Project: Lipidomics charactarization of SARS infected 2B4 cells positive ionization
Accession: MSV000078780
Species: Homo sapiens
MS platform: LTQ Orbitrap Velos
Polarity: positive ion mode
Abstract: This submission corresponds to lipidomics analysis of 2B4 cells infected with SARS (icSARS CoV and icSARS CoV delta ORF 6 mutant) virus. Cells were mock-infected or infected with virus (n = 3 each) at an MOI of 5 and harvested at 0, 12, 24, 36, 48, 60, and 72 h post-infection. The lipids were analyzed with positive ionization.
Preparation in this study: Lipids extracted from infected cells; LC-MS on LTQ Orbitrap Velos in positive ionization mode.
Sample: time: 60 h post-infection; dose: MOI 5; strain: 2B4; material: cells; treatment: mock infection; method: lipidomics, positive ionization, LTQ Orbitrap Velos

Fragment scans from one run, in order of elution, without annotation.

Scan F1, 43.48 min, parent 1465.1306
m/e	norm. int.
704.6086	54.30
705.6083	74.37
718.6423	6.52
719.6610	8.95
730.7253	4.92
731.7177	8.55
734.5234	15.33
735.6765	4.69
760.6097	100.00
761.6849	60.89
762.5721	4.89
774.5911	9.59
775.6361	6.56
917.7301	10.03
943.7562	45.95
944.7465	11.13
945.7257	6.37
1406.2048	9.86

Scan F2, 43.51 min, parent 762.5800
m/e	norm. int.
184.0450	100.00
185.0273	30.59
186.0362	11.66

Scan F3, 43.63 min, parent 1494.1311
m/e	norm. int.
734.6296	83.59
735.6241	83.15
748.5865	11.82
749.6431	13.60
760.6454	87.60
761.6288	100.00
774.7009	13.87
775.7393	17.30
917.7369	4.85
918.7296	4.15
943.7588	4.93
944.8175	6.37
1436.1853	11.29

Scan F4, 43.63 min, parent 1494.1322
m/e	norm. int.
733.9098	4.29
734.5941	83.74
748.5808	12.27
760.6154	100.00
774.6167	13.20
917.6797	5.58
943.6564	5.57
1435.1278	7.46

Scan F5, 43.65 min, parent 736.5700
m/e	norm. int.
184.0719	100.00
185.0755	25.15
186.0762	10.84

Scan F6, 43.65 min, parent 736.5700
m/e	norm. int.
184.0287	100.00
185.0182	29.83
186.0270	12.54

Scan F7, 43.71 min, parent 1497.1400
m/e	norm. int.
734.6069	35.06
735.6125	80.08
736.6119	80.13
737.6195	28.03
749.6548	11.34
750.6902	10.13
751.7149	4.51
760.6270	37.57
761.6273	81.98
762.6068	100.00
763.6136	38.84
774.6390	4.53
775.6653	12.01
776.6393	13.12
777.7635	7.29
919.6729	7.20
945.7324	6.09
1438.1849	13.61

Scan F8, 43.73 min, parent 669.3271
m/e	norm. int.
277.2180	7.99
295.2247	82.03
339.9535	26.59
652.2263	100.00

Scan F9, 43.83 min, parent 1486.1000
m/e	norm. int.
667.7740	10.07
692.7338	17.16
718.5984	35.35
720.5112	7.61
723.6040	16.49
726.6245	18.76
730.6019	23.40
737.7717	17.35
742.6683	12.72
768.7563	100.00
780.7667	10.34
782.8385	17.81
786.8450	17.93
794.8004	20.58
883.0344	9.61
905.6302	13.70
950.7473	8.07
1427.2157	24.62

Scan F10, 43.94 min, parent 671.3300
m/e	norm. int.
277.3140	5.33
295.2252	44.73
296.2434	14.51
297.2659	20.25
339.9628	6.14
341.0163	4.79
342.0291	10.84
654.2276	100.00

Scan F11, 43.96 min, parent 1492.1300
m/e	norm. int.
706.5840	15.49
731.6438	6.16
732.6146	100.00
734.5132	8.89
746.7023	14.43
758.5840	7.32
760.6243	98.14
761.6134	10.40
774.6863	15.92
786.6387	18.70
787.6294	4.86
943.6937	11.45
944.7822	4.55
1433.1039	7.98

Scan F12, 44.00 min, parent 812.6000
m/e	norm. int.
184.0443	100.00
185.0297	15.30
627.5931	10.93

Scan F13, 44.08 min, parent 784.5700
m/e	norm. int.
184.0238	100.00
184.9081	5.76
600.5412	12.85
601.5459	8.50
723.5427	6.45
724.5379	76.76
725.5308	57.13

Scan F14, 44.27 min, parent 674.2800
m/e	norm. int.
311.2502	22.63
336.2861	4.02
364.2336	100.00
655.8703	4.30
656.5356	19.57
657.3586	9.14

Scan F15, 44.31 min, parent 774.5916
m/e	norm. int.
183.9993	100.00
198.0253	6.34
385.2433	13.28
390.2567	39.16
633.5420	4.43
730.5059	4.50
731.5189	9.83
756.5579	6.55

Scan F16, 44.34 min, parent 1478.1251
m/e	norm. int.
692.6666	9.90
717.5609	8.86
718.6063	100.00
732.5920	12.89
734.5742	6.88
744.6431	10.60
760.6295	74.95
761.6093	9.25
762.6566	5.55
774.6848	13.64
786.7019	8.78
943.6931	8.59
1419.1549	7.40

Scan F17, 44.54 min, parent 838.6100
m/e	norm. int.
184.0311	100.00
185.0381	21.17
186.0330	5.68
653.6146	33.62

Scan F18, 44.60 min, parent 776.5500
m/e	norm. int.
184.0190	14.27
387.2878	38.33
390.2799	100.00
416.2811	5.91
635.5993	6.68
758.5923	14.55

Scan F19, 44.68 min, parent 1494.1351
m/e	norm. int.
732.6164	5.04
733.6091	10.76
734.6147	82.08
748.6274	13.56
760.6122	100.00
761.6709	10.26
762.6624	4.03
774.5994	12.76
917.7334	4.00
943.7616	5.85
1435.2281	5.90

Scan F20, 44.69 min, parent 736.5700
m/e	norm. int.
184.0719	100.00
185.0755	25.27
186.0761	10.49

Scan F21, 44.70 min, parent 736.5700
m/e	norm. int.
184.0237	100.00
185.0135	27.73
186.0122	12.54
378.3627	4.05

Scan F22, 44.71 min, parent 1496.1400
m/e	norm. int.
734.6500	51.56
735.6333	94.04
736.6401	49.90
748.7318	8.69
749.7035	13.57
750.7437	7.76
760.6720	58.01
761.6654	100.00
762.6584	64.89
763.7354	4.62
774.6941	7.51
775.6665	14.54
776.7377	7.62
918.7164	5.75
944.7931	6.21
945.7555	5.48
1437.1786	12.41

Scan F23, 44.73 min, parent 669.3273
m/e	norm. int.
295.2785	85.55
339.9948	23.66
652.2351	100.00

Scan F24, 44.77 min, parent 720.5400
m/e	norm. int.
184.0210	19.03
577.5808	10.16
578.5971	15.17
579.5549	100.00
580.1825	4.71

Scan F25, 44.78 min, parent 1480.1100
m/e	norm. int.
706.6532	12.59
718.6138	44.46
719.6224	70.51
720.6113	100.00
732.6710	21.35
733.6362	12.99
734.6548	19.89
746.6981	24.08
748.6111	20.21
760.6812	87.55
761.6722	64.84
762.5938	46.31
774.6588	14.72
775.6239	8.40
776.6619	8.86
943.7312	7.25
945.6761	6.75
1421.1982	19.87

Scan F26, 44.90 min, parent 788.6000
m/e	norm. int.
184.0217	100.00
185.0353	27.86
186.0092	10.17
404.2835	5.13
603.5542	6.93

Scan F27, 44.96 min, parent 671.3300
m/e	norm. int.
277.3161	5.24
295.2474	31.08
296.2953	15.89
297.2854	25.12
340.0053	7.31
341.1222	6.54
342.0596	11.32
654.2849	100.00

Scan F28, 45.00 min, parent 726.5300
m/e	norm. int.
337.2627	7.43
362.2838	6.19
363.2892	34.84
364.2616	100.00
365.2647	19.29
366.2774	9.12
388.2620	9.77
390.2909	32.25
585.5633	27.64
708.5610	23.35

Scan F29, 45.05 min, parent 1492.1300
m/e	norm. int.
706.6122	16.52
732.6093	100.00
746.6284	12.27
758.6406	5.83
760.6072	90.77
774.6285	16.31
786.6285	15.56
943.6819	7.75
1433.1161	7.30

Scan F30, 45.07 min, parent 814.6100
m/e	norm. int.
184.0280	100.00
184.9927	25.07
186.0395	7.28
629.6066	18.91
673.5731	28.52
755.5551	12.99
771.5472	30.37

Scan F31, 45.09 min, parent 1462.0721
m/e	norm. int.
577.5403	40.50
603.5688	90.43
692.6887	28.96
704.7195	23.97
706.7368	49.51
718.6700	61.72
730.6383	28.22
732.6821	54.39
744.6715	100.00
746.6469	34.69
758.6929	62.99
760.7938	37.43
770.7236	62.06
784.6802	24.44
884.6649	30.44
885.6283	37.21
944.7670	22.34
1402.9551	23.80

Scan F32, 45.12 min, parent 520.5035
m/e	norm. int.
256.2114	4.45
264.2307	100.00
282.2530	8.36
490.4972	15.43
502.5004	94.43

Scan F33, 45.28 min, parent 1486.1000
m/e	norm. int.
599.6343	16.14
690.5984	16.71
692.5720	30.05
706.5206	54.25
716.6868	21.63
718.6556	64.45
744.6262	21.62
750.7153	24.54
751.8250	15.60
767.1111	16.86
768.6678	100.00
770.6514	44.53
782.6482	42.53
783.6697	15.94
793.7267	11.46
794.7512	92.77
796.7018	12.19
808.6726	16.93

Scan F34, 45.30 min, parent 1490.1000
m/e	norm. int.
604.6393	8.14
703.6295	12.09
704.6768	30.03
730.6034	100.00
732.6350	33.67
744.6313	20.86
745.5377	8.86
746.6125	18.55
756.7164	22.27
758.6898	49.07
760.6277	94.97
774.5952	22.62
786.6396	74.95
787.7237	15.73
887.7478	8.75
943.6359	9.69
969.8333	32.76
970.6913	15.95

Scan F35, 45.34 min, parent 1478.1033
m/e	norm. int.
692.6066	19.08
706.7152	4.86
717.7469	6.32
718.6234	100.00
732.7175	14.73
734.6388	6.43
744.7271	12.79
760.6449	98.97
761.7202	10.41
774.6469	19.71
786.7657	13.77
901.6761	4.30
943.7245	8.67
1419.1996	11.96

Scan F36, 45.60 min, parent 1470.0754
m/e	norm. int.
707.7050	18.97
708.4772	15.58
709.6973	9.86
723.6216	8.68
733.7665	10.33
734.6151	55.76
735.6860	100.00
736.6058	77.15
748.7512	25.07
750.5527	11.94
760.6740	8.84
762.5350	17.32
763.8015	9.65
778.9232	8.43
859.6786	12.57
893.7789	8.94
919.6494	9.75
1411.2468	13.72

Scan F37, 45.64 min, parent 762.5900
m/e	norm. int.
184.0268	100.00
185.0345	28.98
186.0094	11.29
378.2527	6.14

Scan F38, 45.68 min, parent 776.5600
m/e	norm. int.
184.0215	27.32
185.0330	7.09
364.2567	9.17
387.2948	35.23
390.2600	100.00
413.3034	4.41
416.2870	5.87
418.3109	15.70
591.5872	5.39
635.5792	7.45
758.5992	18.60

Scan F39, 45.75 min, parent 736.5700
m/e	norm. int.
184.0720	100.00
185.0756	23.83
186.0762	11.52

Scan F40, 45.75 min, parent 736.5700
m/e	norm. int.
184.0190	100.00
185.0134	30.79
185.9989	15.17
378.2819	5.70

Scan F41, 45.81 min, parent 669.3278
m/e	norm. int.
277.2469	8.48
295.2520	88.23
339.9569	29.44
613.4498	9.25
652.2637	100.00

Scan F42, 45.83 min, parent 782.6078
m/e	norm. int.
184.0223	96.29
599.5251	18.75
627.5569	4.53
641.5823	9.17
723.4746	100.00

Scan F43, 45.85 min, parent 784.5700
m/e	norm. int.
184.0222	100.00
185.0132	7.52
600.5287	5.55
724.5358	32.01
725.5286	15.60

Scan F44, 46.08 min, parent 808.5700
m/e	norm. int.
183.9972	100.00
625.5427	13.34
653.5873	4.91
749.5241	83.45

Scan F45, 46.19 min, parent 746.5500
m/e	norm. int.
184.0296	100.00
185.0038	11.60
603.5639	7.29
604.5923	10.71
605.5823	89.45
703.4846	6.07

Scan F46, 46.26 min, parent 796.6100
m/e	norm. int.
184.0060	86.47
184.9360	6.01
653.5826	7.74
654.5991	14.59
655.5773	100.00
737.5382	12.37

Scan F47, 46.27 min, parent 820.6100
m/e	norm. int.
184.0144	100.00
185.0175	10.46
551.3513	6.51
679.5884	41.77

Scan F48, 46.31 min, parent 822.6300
m/e	norm. int.
184.0184	100.00
184.9694	9.95
639.5487	4.78
681.6451	14.71
763.6043	17.15

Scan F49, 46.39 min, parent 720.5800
m/e	norm. int.
184.0326	100.00
184.9968	19.42
186.0275	6.38
579.5715	14.06
720.5694	4.00

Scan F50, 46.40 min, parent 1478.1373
m/e	norm. int.
718.5635	91.31
719.3920	4.03
732.6273	12.73
734.5873	15.59
744.6127	19.81
760.6146	100.00
774.6195	15.16
901.6797	4.57
943.6555	9.64
1419.0929	7.82

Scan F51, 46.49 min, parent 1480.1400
m/e	norm. int.
706.5752	9.01
718.6224	56.59
719.6090	98.00
720.6185	66.80
732.5961	10.25
733.6522	14.03
734.6227	25.59
735.6030	16.13
736.7109	10.71
744.5875	10.10
745.6580	14.94
746.5956	17.26
760.6038	79.44
761.6228	100.00
762.6228	62.79
774.6874	20.63
775.6528	14.54
1421.0909	18.42

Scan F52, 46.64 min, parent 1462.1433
m/e	norm. int.
718.5764	93.55
719.2360	4.14
732.6055	12.51
744.6171	100.00
758.6938	14.73
901.6578	6.68
927.7605	7.35
1403.1265	6.79

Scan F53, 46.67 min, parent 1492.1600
m/e	norm. int.
718.6158	81.25
732.6112	25.49
744.6378	27.81
745.6514	12.62
746.6362	19.37
747.6520	14.90
748.6316	28.08
758.6912	6.77
760.6403	21.25
774.6161	100.00
788.6797	16.74
957.7251	8.49
1433.1412	11.64

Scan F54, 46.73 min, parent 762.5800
m/e	norm. int.
184.0311	100.00
185.0060	29.08
186.0218	10.46

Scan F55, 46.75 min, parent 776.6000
m/e	norm. int.
184.0173	100.00
185.0123	25.90
186.0140	7.95
385.2643	6.01
387.2794	9.98
390.2634	25.12
392.2814	17.91
758.5524	7.39

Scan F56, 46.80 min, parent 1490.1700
m/e	norm. int.
718.5974	4.60
719.6541	6.25
720.6683	4.82
744.6414	78.81
745.6564	83.79
746.6538	100.00
758.6523	12.01
759.6752	12.32
760.6411	14.16
770.6509	4.52
771.6686	7.55
772.6439	7.48
927.7089	7.12
928.7194	5.55
929.7035	6.43
1431.1691	8.72

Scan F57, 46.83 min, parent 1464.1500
m/e	norm. int.
718.6078	70.51
719.6090	74.12
720.6113	45.31
732.5693	12.78
733.6343	9.05
734.7045	5.33
744.6128	40.23
745.6335	78.17
746.6152	100.00
747.2246	5.24
758.7416	5.86
759.6577	8.26
760.6283	15.95
901.8083	5.08
928.7440	6.28
929.7019	7.16
1405.1190	9.83

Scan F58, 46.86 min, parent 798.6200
m/e	norm. int.
184.0095	100.00
185.0293	22.45
185.9974	7.19
657.6193	5.64
738.5524	9.67
739.5379	22.45

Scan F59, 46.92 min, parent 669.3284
m/e	norm. int.
277.2466	8.91
295.2190	82.71
339.9674	28.12
613.4415	24.04
652.2364	100.00

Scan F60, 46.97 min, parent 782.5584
m/e	norm. int.
184.0615	22.42
599.5428	7.49
627.5758	100.00
641.6037	9.51
723.5134	42.36

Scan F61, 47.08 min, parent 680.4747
m/e	norm. int.
184.0851	4.09
324.3285	5.34
535.5569	12.40
557.5677	8.80
567.6030	4.57
568.4294	5.63
623.3818	21.14
624.4008	100.00
662.5288	19.32
663.5805	20.56

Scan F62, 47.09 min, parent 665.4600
m/e	norm. int.
552.3752	6.05
553.3627	12.61
608.4911	25.46
609.3923	100.00
610.0482	5.23

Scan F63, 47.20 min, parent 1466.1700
m/e	norm. int.
706.5957	6.96
718.6508	37.45
719.6283	49.54
720.6517	75.63
721.6614	18.16
722.6531	7.46
732.6097	9.44
733.6550	9.25
734.6695	14.97
745.6758	11.68
746.6757	100.00
747.6769	91.99
748.6782	57.52
760.6851	24.12
761.6938	15.31
762.6869	7.86
903.7793	8.56
1407.2113	17.15

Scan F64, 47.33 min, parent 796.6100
m/e	norm. int.
184.0241	100.00
185.0028	10.10
655.5959	14.11
737.5336	10.95

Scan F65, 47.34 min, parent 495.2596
m/e	norm. int.
383.2364	9.33
439.2536	100.00
440.0357	10.02

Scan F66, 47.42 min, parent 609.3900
m/e	norm. int.
355.0819	40.45
496.3246	4.03
497.3123	8.99
552.4125	24.11
553.3630	100.00
554.0323	4.55

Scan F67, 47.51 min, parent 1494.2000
m/e	norm. int.
720.6447	10.99
734.5996	10.03
746.6700	67.09
747.6412	100.00
748.6342	66.06
760.6394	18.54
761.6672	19.37
762.6657	12.15
774.6442	9.96
930.7078	7.74
931.7051	7.39
1435.1844	9.05

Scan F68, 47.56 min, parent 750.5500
m/e	norm. int.
184.0238	35.50
185.0399	16.98
186.0114	13.87
359.2666	16.56
361.3375	16.16
364.2411	100.00
365.2733	5.19
387.2791	44.70
390.2654	63.28
392.2571	57.32
609.6321	11.47
732.5905	36.96

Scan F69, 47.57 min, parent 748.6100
m/e	norm. int.
184.0629	100.00
185.0489	28.78
186.0441	11.73
364.3035	11.94

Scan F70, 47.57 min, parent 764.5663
m/e	norm. int.
184.0430	25.78
184.9827	12.92
186.0477	9.00
373.3449	5.96
378.2553	100.00
379.1891	4.26
387.2831	47.63
392.3026	13.88
404.3796	13.51
406.3497	13.00
579.6503	7.13
623.5593	51.46
663.5941	11.69
746.5664	16.31

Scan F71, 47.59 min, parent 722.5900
m/e	norm. int.
184.0182	100.00
185.0188	32.45
186.0206	13.05
364.2851	9.25
663.4720	49.90

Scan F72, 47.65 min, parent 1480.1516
m/e	norm. int.
718.6914	6.59
719.6187	11.02
720.6379	100.00
733.7000	4.08
734.6257	39.31
746.6511	42.07
747.6726	6.20
748.6556	8.46
760.6326	81.05
761.6113	15.12
762.7087	7.22
774.6553	15.21
943.7061	10.70
1421.2954	9.64

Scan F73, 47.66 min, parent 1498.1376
m/e	norm. int.
685.6709	23.03
704.7462	49.22
706.6136	25.20
718.7576	100.00
734.7963	27.05
736.6106	40.58
748.8103	85.89
749.7100	44.09
750.7396	58.50
751.7140	23.91
752.7929	39.77
762.7671	20.01
766.5771	42.60
777.8060	38.84
780.7717	42.90
794.6549	43.26
947.7651	21.88
1352.1064	23.08

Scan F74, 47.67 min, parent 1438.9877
m/e	norm. int.
692.6888	4.99
693.5759	4.81
718.6844	53.12
719.6213	56.69
720.6178	98.73
721.6027	100.00
732.6638	13.02
733.6163	11.93
734.7017	10.30
735.6821	6.84
746.6191	5.34
747.7255	8.23
901.7737	6.46
902.8171	8.88
903.7621	5.23
1380.1675	8.76
